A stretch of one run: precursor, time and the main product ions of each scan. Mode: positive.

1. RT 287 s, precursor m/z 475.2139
BEGIN PEAKS
161.091 4
187.111 6
193.096 4
203.106 31
204.109 8
231.101 14
249.112 100
250.112 10
251.117 8
251.159 5
END PEAKS

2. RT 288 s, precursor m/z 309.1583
BEGIN PEAKS
119.087 12
123.079 12
189.130 13
195.064 24
205.077 11
210.088 20
231.087 11
251.127 28
253.105 100
254.108 10
END PEAKS

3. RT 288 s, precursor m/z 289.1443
BEGIN PEAKS
185.108 27
186.116 19
200.134 20
203.105 65
227.155 23
231.101 16
243.150 100
244.156 19
247.101 28
249.110 28
END PEAKS

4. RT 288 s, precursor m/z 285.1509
BEGIN PEAKS
119.060 29
133.080 24
139.074 35
149.965 22
171.093 23
183.093 25
197.109 42
199.122 100
241.135 28
269.124 22
END PEAKS

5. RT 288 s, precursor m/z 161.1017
BEGIN PEAKS
104.995 10
107.908 4
119.061 13
130.042 5
131.060 14
132.068 100
133.073 16
143.063 8
145.076 23
146.086 17
END PEAKS

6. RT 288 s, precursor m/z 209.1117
BEGIN PEAKS
85.945 53
95.860 52
108.055 63
111.038 54
134.982 60
151.113 83
153.047 100
167.064 58
184.086 51
194.072 74
END PEAKS

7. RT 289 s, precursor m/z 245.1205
BEGIN PEAKS
145.077 32
159.093 52
169.078 24
184.100 40
185.109 34
187.087 100
188.095 25
196.098 36
209.108 28
225.140 43
END PEAKS

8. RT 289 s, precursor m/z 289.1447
BEGIN PEAKS
183.095 36
185.108 32
199.126 37
200.133 33
203.106 100
225.143 30
227.153 34
243.152 69
244.150 34
247.098 76
END PEAKS

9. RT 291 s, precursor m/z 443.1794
BEGIN PEAKS
161.095 15
187.127 23
209.050 30
227.061 20
239.161 19
241.078 35
245.070 15
259.087 100
260.086 20
277.097 26
END PEAKS

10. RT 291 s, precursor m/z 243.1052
BEGIN PEAKS
98.974 52
144.071 25
159.091 88
172.102 26
182.084 33
183.093 100
185.072 55
201.103 67
207.091 25
228.091 30
END PEAKS

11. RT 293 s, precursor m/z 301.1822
BEGIN PEAKS
113.061 10
132.066 32
133.077 30
145.073 10
159.095 17
173.107 18
225.134 13
243.187 100
244.192 16
285.151 10
END PEAKS

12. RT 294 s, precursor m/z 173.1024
BEGIN PEAKS
117.057 11
131.061 14
132.068 69
133.075 8
143.059 6
145.077 20
157.076 52
158.084 100
159.088 10
171.092 7
END PEAKS

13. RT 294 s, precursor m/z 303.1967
BEGIN PEAKS
132.066 22
133.075 34
145.079 11
146.084 15
171.087 11
172.094 12
173.104 21
243.187 100
244.191 23
301.198 27
END PEAKS

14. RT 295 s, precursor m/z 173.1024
BEGIN PEAKS
117.057 9
131.061 25
132.068 97
133.071 11
143.061 8
145.076 15
157.077 39
158.085 100
159.088 8
171.094 5
END PEAKS

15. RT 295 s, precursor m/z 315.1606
BEGIN PEAKS
123.080 28
165.092 70
211.125 22
212.203 17
237.144 24
239.120 59
240.125 25
297.160 100
298.163 25
313.196 18
END PEAKS

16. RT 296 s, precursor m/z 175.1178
BEGIN PEAKS
119.061 13
131.060 32
132.069 100
133.073 14
145.076 19
146.080 6
157.076 18
158.084 27
159.091 18
173.107 25
END PEAKS

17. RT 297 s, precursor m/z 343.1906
BEGIN PEAKS
132.067 18
133.076 47
146.084 38
159.092 17
189.104 100
207.097 19
213.138 16
259.096 31
273.116 16
315.155 28
END PEAKS

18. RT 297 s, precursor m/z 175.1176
BEGIN PEAKS
98.973 9
131.060 30
132.069 100
133.073 15
145.075 19
146.087 5
157.078 9
158.083 18
171.094 5
173.109 11
END PEAKS

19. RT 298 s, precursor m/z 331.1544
BEGIN PEAKS
101.059 15
133.075 20
170.080 18
185.107 100
186.112 14
187.087 24
209.105 22
224.134 21
289.145 23
313.157 15
END PEAKS

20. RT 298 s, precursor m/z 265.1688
BEGIN PEAKS
143.057 26
181.076 46
182.085 20
196.096 22
207.135 46
209.070 47
221.112 24
224.094 23
251.078 23
252.090 100
END PEAKS

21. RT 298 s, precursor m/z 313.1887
BEGIN PEAKS
119.066 21
187.123 21
203.113 21
210.148 22
223.041 20
224.110 21
251.052 28
267.115 28
271.152 100
293.149 25
END PEAKS

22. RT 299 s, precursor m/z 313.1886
BEGIN PEAKS
57.972 22
65.936 20
104.013 20
171.094 20
215.034 22
227.857 21
238.027 21
269.085 28
271.153 100
272.160 25
END PEAKS

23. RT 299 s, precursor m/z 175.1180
BEGIN PEAKS
119.062 8
131.061 28
131.083 9
132.068 100
133.074 12
145.076 23
146.080 8
157.079 8
158.088 11
173.107 8
END PEAKS

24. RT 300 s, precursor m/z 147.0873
BEGIN PEAKS
104.049 3
119.059 12
120.066 2
131.060 53
132.069 100
133.073 9
END PEAKS

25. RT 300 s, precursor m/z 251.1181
BEGIN PEAKS
131.063 48
133.106 46
135.082 57
149.912 63
185.930 95
191.064 50
232.074 56
234.102 48
245.072 100
249.107 43
END PEAKS

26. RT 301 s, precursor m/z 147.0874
BEGIN PEAKS
119.060 9
131.060 36
132.068 100
133.072 8
134.076 2
END PEAKS

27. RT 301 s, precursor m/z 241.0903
BEGIN PEAKS
156.068 20
159.093 100
170.084 19
171.092 24
185.109 18
195.093 26
199.087 83
200.089 17
222.082 19
223.088 57
END PEAKS

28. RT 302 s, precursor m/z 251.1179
BEGIN PEAKS
109.063 41
142.042 27
167.919 42
171.091 34
175.110 46
231.072 46
232.071 42
245.085 79
246.080 100
249.141 33
END PEAKS

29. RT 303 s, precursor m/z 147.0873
BEGIN PEAKS
119.059 13
131.061 52
132.068 100
133.073 11
147.091 49
END PEAKS

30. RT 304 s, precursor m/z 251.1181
BEGIN PEAKS
135.081 27
167.924 24
168.931 25
180.052 19
183.081 26
185.928 31
203.113 31
204.110 31
246.077 30
249.065 100
END PEAKS

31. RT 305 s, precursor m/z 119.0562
BEGIN PEAKS
63.980 35
83.111 42
92.047 100
END PEAKS

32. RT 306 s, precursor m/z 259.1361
BEGIN PEAKS
98.974 9
144.068 5
158.084 21
159.087 7
171.092 19
172.101 31
173.108 100
174.110 15
183.090 8
213.140 23
END PEAKS

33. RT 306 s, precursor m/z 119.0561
BEGIN PEAKS
55.017 95
92.049 78
117.049 100
END PEAKS

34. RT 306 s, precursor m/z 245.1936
BEGIN PEAKS
119.065 24
131.062 24
132.068 100
142.012 19
143.056 17
145.077 75
158.081 22
159.089 25
171.092 19
180.186 18
END PEAKS

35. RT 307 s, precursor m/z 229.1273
BEGIN PEAKS
144.068 9
158.085 11
171.093 80
172.100 66
181.075 9
185.108 12
186.116 100
187.119 11
196.101 14
211.124 30
END PEAKS

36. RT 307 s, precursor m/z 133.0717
BEGIN PEAKS
78.985 26
91.039 26
92.050 83
93.052 26
97.915 26
103.052 28
106.067 33
114.953 30
118.055 100
131.060 54
END PEAKS

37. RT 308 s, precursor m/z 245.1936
BEGIN PEAKS
102.966 50
109.104 35
132.069 100
145.078 43
146.084 57
155.070 34
159.094 82
173.111 72
183.086 46
185.109 50
END PEAKS

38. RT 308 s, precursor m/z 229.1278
BEGIN PEAKS
144.069 11
145.076 10
171.093 100
172.100 80
181.077 10
185.109 9
186.116 84
187.120 9
196.100 15
211.124 22
END PEAKS

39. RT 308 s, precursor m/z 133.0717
BEGIN PEAKS
91.040 15
91.052 25
92.049 100
93.053 23
106.066 24
112.944 25
116.929 22
118.051 46
119.048 17
131.060 24
END PEAKS

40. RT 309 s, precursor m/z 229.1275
BEGIN PEAKS
146.083 14
159.092 16
171.092 100
172.099 92
173.103 16
181.079 14
185.108 19
186.116 70
196.098 17
211.125 32
END PEAKS

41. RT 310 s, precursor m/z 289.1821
BEGIN PEAKS
123.078 33
133.076 100
134.073 17
159.093 28
168.924 21
171.088 18
193.075 20
203.105 26
247.096 54
287.175 20
END PEAKS

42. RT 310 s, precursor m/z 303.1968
BEGIN PEAKS
123.083 12
131.061 21
145.077 19
171.091 11
172.100 11
173.070 100
174.074 12
186.114 22
191.080 69
259.097 12
END PEAKS

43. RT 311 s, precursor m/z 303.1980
BEGIN PEAKS
131.058 29
132.071 10
133.074 10
165.100 15
171.092 20
173.072 100
174.074 19
191.082 58
211.125 11
257.170 9
END PEAKS

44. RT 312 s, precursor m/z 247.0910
BEGIN PEAKS
119.062 100
129.044 65
130.043 23
132.069 18
144.068 22
146.082 21
159.093 74
172.094 17
220.089 25
227.152 32
END PEAKS

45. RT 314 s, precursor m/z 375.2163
BEGIN PEAKS
127.078 48
133.077 100
147.092 86
151.076 52
155.076 73
187.124 52
189.104 56
259.142 82
301.156 82
319.168 86
END PEAKS

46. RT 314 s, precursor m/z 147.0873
BEGIN PEAKS
104.049 4
119.059 12
131.061 34
132.068 100
133.071 10
END PEAKS

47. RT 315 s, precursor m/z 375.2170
BEGIN PEAKS
111.079 79
133.077 100
146.086 48
147.092 98
173.083 46
187.123 53
227.120 94
255.145 47
259.148 60
357.219 58
END PEAKS

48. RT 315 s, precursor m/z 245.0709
BEGIN PEAKS
119.060 100
119.080 59
143.058 74
144.054 55
144.071 55
159.088 57
168.926 66
181.078 58
182.081 90
183.090 61
END PEAKS

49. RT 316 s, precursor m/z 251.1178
BEGIN PEAKS
110.975 62
157.077 87
168.929 100
177.912 95
193.058 70
194.071 87
194.106 60
219.068 73
223.775 65
226.039 91
END PEAKS

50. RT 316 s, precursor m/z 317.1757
BEGIN PEAKS
146.084 27
173.107 75
174.111 24
187.086 24
223.123 41
224.131 31
253.171 22
271.182 100
272.190 31
301.118 23
END PEAKS

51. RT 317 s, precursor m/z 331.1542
BEGIN PEAKS
133.074 27
185.108 45
209.112 63
223.126 37
224.133 100
225.135 34
267.151 28
283.095 37
313.154 84
314.156 35
END PEAKS

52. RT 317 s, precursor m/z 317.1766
BEGIN PEAKS
133.074 14
172.101 22
173.108 100
187.083 26
213.141 31
223.123 18
271.181 74
272.183 16
273.116 23
301.112 17
END PEAKS

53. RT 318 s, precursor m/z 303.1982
BEGIN PEAKS
132.066 13
133.075 100
134.080 12
185.118 16
198.069 13
199.123 14
203.042 12
205.083 14
209.074 11
285.154 12
END PEAKS

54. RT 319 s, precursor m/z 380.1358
BEGIN PEAKS
295.123 84
296.129 81
297.129 20
319.123 23
334.144 47
338.137 100
339.142 41
347.113 43
361.135 22
362.138 42
END PEAKS

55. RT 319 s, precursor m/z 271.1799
BEGIN PEAKS
133.075 46
145.074 100
168.929 34
171.095 54
172.098 61
177.089 33
185.106 34
196.131 35
211.052 34
259.971 33
END PEAKS

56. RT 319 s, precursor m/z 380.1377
BEGIN PEAKS
280.108 25
295.119 22
296.127 50
297.129 22
334.146 18
338.142 100
339.146 68
347.117 22
362.139 78
363.147 27
END PEAKS

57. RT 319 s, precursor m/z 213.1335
BEGIN PEAKS
114.950 28
132.958 100
142.955 42
150.969 22
183.093 22
196.104 51
197.108 29
198.118 23
211.099 32
211.125 25
END PEAKS

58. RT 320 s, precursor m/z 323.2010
BEGIN PEAKS
98.974 38
201.080 39
251.118 71
252.122 62
266.141 38
267.148 100
268.157 47
293.162 49
307.182 56
308.175 65
END PEAKS

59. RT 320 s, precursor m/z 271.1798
BEGIN PEAKS
119.057 48
123.074 58
137.101 56
158.085 46
171.093 69
172.102 100
173.109 54
185.071 48
186.071 54
269.166 45
END PEAKS

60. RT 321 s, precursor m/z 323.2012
BEGIN PEAKS
98.970 41
121.101 30
131.057 33
203.106 53
238.109 32
261.146 43
266.183 41
267.152 100
293.167 46
307.184 43
END PEAKS

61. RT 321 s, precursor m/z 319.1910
BEGIN PEAKS
98.978 9
131.059 100
132.062 14
133.072 12
145.077 8
171.141 9
175.085 10
193.097 51
261.144 11
271.188 9
END PEAKS

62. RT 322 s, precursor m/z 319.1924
BEGIN PEAKS
119.060 18
131.060 100
131.083 14
173.110 14
193.097 19
203.109 16
247.096 17
256.961 15
273.105 19
317.129 12
END PEAKS

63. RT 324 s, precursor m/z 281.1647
BEGIN PEAKS
115.963 10
156.887 9
171.030 7
171.064 100
172.065 11
173.076 12
183.066 9
201.083 13
219.094 10
279.164 9
END PEAKS

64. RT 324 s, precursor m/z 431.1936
BEGIN PEAKS
165.091 36
225.102 33
226.107 19
255.114 20
265.132 22
271.143 21
283.147 100
284.151 36
295.149 24
313.153 40
END PEAKS

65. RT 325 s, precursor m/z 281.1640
BEGIN PEAKS
98.974 19
116.971 16
137.060 17
155.087 15
156.888 15
171.062 100
183.073 36
201.082 19
219.092 32
237.103 19
END PEAKS

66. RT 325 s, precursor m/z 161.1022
BEGIN PEAKS
92.049 6
119.063 9
126.012 6
131.061 35
132.069 100
133.067 14
138.947 6
143.057 6
145.074 38
146.082 19
END PEAKS

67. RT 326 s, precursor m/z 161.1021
BEGIN PEAKS
65.934 9
110.034 13
119.062 18
131.060 31
132.013 10
132.068 100
133.074 19
139.983 10
145.077 38
147.097 9
END PEAKS

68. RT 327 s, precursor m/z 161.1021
BEGIN PEAKS
83.876 5
105.068 9
119.059 11
131.062 20
132.069 100
133.075 9
143.068 6
145.077 17
146.083 11
147.957 5
END PEAKS

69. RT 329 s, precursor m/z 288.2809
BEGIN PEAKS
127.097 25
145.078 29
167.054 29
173.090 25
183.091 25
186.113 26
211.127 29
246.089 83
247.104 100
251.156 26
END PEAKS

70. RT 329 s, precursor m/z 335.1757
BEGIN PEAKS
130.074 10
131.060 13
145.075 100
146.082 16
229.869 10
241.126 11
262.111 9
262.160 9
277.143 10
333.222 12
END PEAKS

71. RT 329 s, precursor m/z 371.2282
BEGIN PEAKS
113.061 31
133.079 33
139.074 30
187.029 34
201.082 38
210.952 27
212.094 30
213.121 38
329.196 100
342.175 31
END PEAKS

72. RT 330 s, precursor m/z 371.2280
BEGIN PEAKS
120.059 36
132.070 33
157.084 43
159.092 35
187.974 33
278.127 33
288.998 32
329.192 100
330.195 61
331.953 35
END PEAKS

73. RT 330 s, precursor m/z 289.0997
BEGIN PEAKS
106.090 28
132.072 33
185.930 38
209.926 28
211.124 34
246.093 100
247.097 66
248.110 28
249.146 23
261.110 25
END PEAKS

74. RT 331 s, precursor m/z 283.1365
BEGIN PEAKS
181.078 27
194.082 25
195.092 31
196.098 29
209.109 65
210.115 29
211.124 100
223.124 27
240.091 24
255.114 55
END PEAKS

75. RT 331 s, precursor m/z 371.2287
BEGIN PEAKS
119.061 100
134.084 56
147.093 71
229.048 62
247.940 62
250.979 55
288.992 66
289.060 63
318.995 60
329.202 94
END PEAKS

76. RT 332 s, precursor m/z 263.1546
BEGIN PEAKS
145.080 32
155.072 37
158.078 36
165.127 45
181.049 32
204.860 52
205.121 58
218.080 35
261.117 100
261.145 40
END PEAKS

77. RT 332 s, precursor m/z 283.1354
BEGIN PEAKS
195.093 26
196.099 25
209.107 68
211.123 100
223.124 26
224.131 24
237.105 29
240.090 31
255.111 41
265.134 22
END PEAKS

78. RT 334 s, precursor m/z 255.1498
BEGIN PEAKS
114.951 35
119.085 25
131.950 28
132.957 100
142.954 28
149.961 63
150.968 31
173.963 30
187.126 34
191.980 33
END PEAKS

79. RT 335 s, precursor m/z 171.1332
BEGIN PEAKS
119.054 11
126.046 13
127.053 42
128.062 100
133.074 12
143.066 11
153.018 15
153.053 13
155.060 14
169.080 11
END PEAKS

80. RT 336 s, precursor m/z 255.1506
BEGIN PEAKS
114.945 66
123.077 45
132.955 100
142.952 94
150.968 53
159.093 45
173.959 68
183.068 46
219.098 43
237.103 48
END PEAKS

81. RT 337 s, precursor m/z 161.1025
BEGIN PEAKS
95.080 6
100.993 7
119.062 7
131.062 28
132.069 100
133.070 22
144.074 7
145.077 16
149.091 7
159.097 9
END PEAKS

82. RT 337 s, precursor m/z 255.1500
BEGIN PEAKS
107.083 18
114.945 33
130.966 20
131.949 19
132.958 100
142.953 32
149.965 19
159.090 20
173.965 36
191.972 21
END PEAKS

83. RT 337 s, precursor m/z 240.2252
BEGIN PEAKS
98.976 100
116.988 21
154.058 22
158.991 19
159.095 24
169.074 24
182.085 22
185.112 34
195.095 25
209.108 26
END PEAKS

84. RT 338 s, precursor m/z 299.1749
BEGIN PEAKS
111.090 51
133.078 100
171.096 67
201.073 74
219.093 55
271.098 93
285.114 57
286.120 62
296.101 54
297.209 67
END PEAKS

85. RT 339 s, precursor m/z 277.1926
BEGIN PEAKS
132.958 8
133.075 11
134.080 5
152.989 4
156.889 5
171.139 100
172.140 19
173.145 7
249.102 5
257.207 4
END PEAKS

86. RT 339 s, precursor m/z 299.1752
BEGIN PEAKS
102.057 67
123.125 37
165.087 35
183.099 51
215.030 37
216.959 36
270.149 38
271.101 100
272.111 40
283.123 47
END PEAKS

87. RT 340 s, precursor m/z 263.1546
BEGIN PEAKS
98.972 42
119.087 43
121.027 54
124.086 37
143.061 100
145.078 36
149.059 80
235.083 34
249.102 45
250.109 100
END PEAKS

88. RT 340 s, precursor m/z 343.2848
BEGIN PEAKS
133.075 18
133.101 20
183.176 19
223.136 16
240.233 100
241.237 29
265.112 15
283.120 17
301.130 20
341.223 14
END PEAKS

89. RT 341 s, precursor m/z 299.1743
BEGIN PEAKS
132.956 35
159.094 24
216.991 30
227.095 24
239.121 38
265.120 35
271.095 100
274.962 24
281.078 31
297.102 29
END PEAKS

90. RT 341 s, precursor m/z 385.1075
BEGIN PEAKS
52.060 33
119.062 56
133.078 100
174.148 33
185.011 34
198.044 34
249.152 36
259.103 44
282.094 33
283.144 48
END PEAKS

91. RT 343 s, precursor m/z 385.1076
BEGIN PEAKS
133.076 100
161.102 39
164.921 45
165.082 46
241.055 48
259.253 42
273.092 45
277.108 40
325.083 56
332.192 44
END PEAKS

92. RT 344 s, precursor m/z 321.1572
BEGIN PEAKS
119.057 24
177.166 16
201.099 21
203.107 52
237.110 16
256.947 16
261.145 100
262.154 22
274.128 16
319.182 17
END PEAKS

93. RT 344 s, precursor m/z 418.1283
BEGIN PEAKS
162.103 10
189.053 11
257.132 15
283.003 10
311.148 11
373.122 100
374.124 43
375.134 11
401.115 67
402.120 23
END PEAKS

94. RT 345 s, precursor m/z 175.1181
BEGIN PEAKS
98.973 6
115.004 4
131.061 26
132.069 100
133.073 7
134.080 5
145.075 17
146.080 7
149.023 5
159.093 4
END PEAKS

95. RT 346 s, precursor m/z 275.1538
BEGIN PEAKS
131.061 100
132.066 37
132.958 28
145.071 17
149.073 17
151.098 15
185.106 20
191.976 16
213.100 20
229.135 19
END PEAKS

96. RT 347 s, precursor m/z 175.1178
BEGIN PEAKS
98.975 7
104.050 6
119.058 6
131.061 29
132.068 100
133.072 13
145.077 13
146.080 6
149.023 6
159.091 5
END PEAKS

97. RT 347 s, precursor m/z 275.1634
BEGIN PEAKS
104.048 9
116.836 3
131.060 100
132.064 11
132.963 3
133.072 4
149.071 20
157.079 3
229.130 3
248.128 3
END PEAKS

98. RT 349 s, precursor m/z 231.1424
BEGIN PEAKS
131.058 57
132.069 44
133.074 35
144.069 84
145.076 65
160.064 68
161.072 100
169.076 43
171.094 38
213.141 50
END PEAKS

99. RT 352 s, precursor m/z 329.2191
BEGIN PEAKS
133.072 62
145.027 50
146.077 50
184.103 46
245.101 65
266.105 49
310.101 100
311.091 72
313.190 46
327.270 44
END PEAKS

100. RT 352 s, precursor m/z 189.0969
BEGIN PEAKS
113.025 18
130.058 15
131.062 29
132.069 44
145.099 15
149.096 15
150.088 26
159.092 100
160.103 18
177.132 17
END PEAKS

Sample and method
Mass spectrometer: impact
Study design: Marine sea surface water and sea spray aerosol samples were collected over a period of weeks in a mesocosm-type study (CAICE). Surface water was extracted on C18 or carbon (CARB) solid-phase filters and compared with aerosol samples by LC-MS.
Material: sea spray aerosol
Method: injection 10 uL
Extract: aerosol headspace collection
Dataset: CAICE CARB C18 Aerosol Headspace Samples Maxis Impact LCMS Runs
